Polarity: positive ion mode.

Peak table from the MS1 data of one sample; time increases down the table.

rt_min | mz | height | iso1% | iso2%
7.14 | 603.433 | 5.7e1 | - | -
7.14 | 159.121 | 4.1e1 | - | -
7.14 | 692.360 | 4.1e1 | - | -
7.14 | 167.148 | 2.8e1 | - | -
7.14 | 424.168 | 2.7e1 | - | -
7.14 | 361.284 | 1.9e1 | - | -
7.15 | 307.092 | 6.3e1 | - | -
7.15 | 708.379 | 5.3e1 | 71 | -
7.15 | 374.298 | 5.0e1 | - | -
7.15 | 213.151 | 4.2e1 | - | -
7.15 | 487.350 | 3.6e1 | - | -
7.15 | 135.119 | 3.2e1 | - | -
7.15 | 622.440 | 1.6e1 | - | -
7.15 | 763.286 | 9.1e0 | - | -
7.15 | 346.260 | 6.1e1 | - | -
7.15 | 257.197 | 5.5e1 | - | -
7.15 | 387.150 | 3.8e1 | - | -
7.15 | 764.303 | 1.6e1 | - | -
7.16 | 177.132 | 5.0e1 | - | -
7.16 | 362.151 | 2.2e1 | - | -
7.16 | 133.103 | 1.9e1 | - | -
7.16 | 268.076 | 8.3e0 | - | -
7.17 | 169.981 | 1.3e1 | - | -
7.18 | 557.174 | 2.9e1 | - | -
7.19 | 115.967 | 1.5e1 | - | -
7.20 | 375.288 | 1.1e1 | - | -
7.20 | 184.987 | 1.0e1 | - | -
7.21 | 661.287 | 5.8e1 | - | -
7.24 | 158.003 | 1.8e1 | - | -
7.24 | 111.520 | 1.7e1 | - | -
7.24 | 171.997 | 1.4e1 | - | -
7.25 | 141.962 | 4.2e1 | - | -
7.26 | 112.518 | 9.1e0 | - | -
7.27 | 110.019 | 2.3e1 | - | -
7.28 | 209.129 | 9.1e0 | - | -
7.29 | 128.956 | 5.6e1 | - | -
7.31 | 111.985 | 2.3e1 | - | -
7.31 | 139.992 | 1.5e1 | - | -
7.31 | 100.511 | 1.9e1 | - | -
7.31 | 102.018 | 9.1e0 | - | -
7.32 | 169.977 | 2.2e1 | - | -
7.32 | 1461.711 | 1.2e1 | - | -
7.33 | 149.955 | 9.1e0 | - | -
7.34 | 186.960 | 5.1e1 | - | -
7.34 | 145.936 | 1.8e1 | - | -
7.35 | 182.990 | 1.7e1 | - | -
7.35 | 258.894 | 1.1e1 | - | -
7.35 | 130.013 | 1.1e1 | - | -
7.37 | 112.961 | 1.4e1 | - | -
7.37 | 117.933 | 1.0e1 | - | -
7.37 | 396.226 | 2.2e1 | - | -
7.37 | 226.180 | 1.5e1 | - | -
7.38 | 241.889 | 1.8e1 | - | -
7.42 | 115.968 | 1.8e1 | - | -
7.42 | 145.929 | 1.5e1 | - | -
7.42 | 171.995 | 1.2e1 | - | -
7.42 | 186.956 | 5.8e1 | - | -
7.43 | 111.517 | 9.1e0 | - | -
7.44 | 100.513 | 1.2e1 | - | -
7.44 | 176.974 | 1.1e1 | - | -
7.45 | 141.964 | 5.2e1 | - | -
7.45 | 186.959 | 5.0e1 | - | -
7.46 | 112.017 | 3.8e1 | - | -
7.47 | 169.976 | 1.8e1 | - | -
7.47 | 117.963 | 1.1e1 | - | -
7.48 | 324.094 | 2.1e1 | - | -
7.49 | 128.954 | 5.7e1 | - | -
7.49 | 115.964 | 1.4e1 | - | -
7.50 | 113.966 | 6.0e1 | - | -
7.50 | 159.967 | 1.7e1 | - | -
7.50 | 279.101 | 1.5e1 | - | -
7.51 | 111.521 | 1.6e1 | - | -
7.52 | 186.963 | 3.9e1 | - | -
7.52 | 110.020 | 2.2e1 | - | -
7.53 | 169.979 | 1.7e1 | - | -
7.55 | 1097.569 | 4.1e1 | - | -
7.55 | 160.121 | 1.3e1 | - | -
7.56 | 1098.558 | 5.4e1 | - | -
7.56 | 489.361 | 5.0e1 | - | -
7.56 | 369.205 | 4.6e1 | - | -
7.56 | 135.118 | 4.6e1 | - | -
7.56 | 625.468 | 4.5e1 | - | -
7.56 | 267.070 | 4.2e1 | - | -
7.56 | 313.243 | 3.0e1 | - | -
7.56 | 723.405 | 2.9e1 | - | -
7.56 | 125.100 | 1.9e1 | - | -
7.56 | 349.283 | 1.3e1 | - | -
7.56 | 195.590 | 1.1e1 | - | -
7.57 | 720.412 | 4.9e1 | - | -
7.57 | 389.169 | 3.7e1 | - | -
7.57 | 684.467 | 3.2e1 | - | -
7.57 | 167.144 | 2.9e1 | - | -
7.57 | 176.075 | 1.1e1 | - | -
7.57 | 264.072 | 1.0e1 | - | -
7.58 | 615.301 | 2.5e1 | - | -
7.58 | 401.219 | 1.3e1 | - | -
7.58 | 115.968 | 1.2e1 | - | -
7.58 | 780.336 | 1.1e1 | - | -
7.58 | 996.476 | 1.0e1 | - | -
7.59 | 165.132 | 4.5e1 | - | -
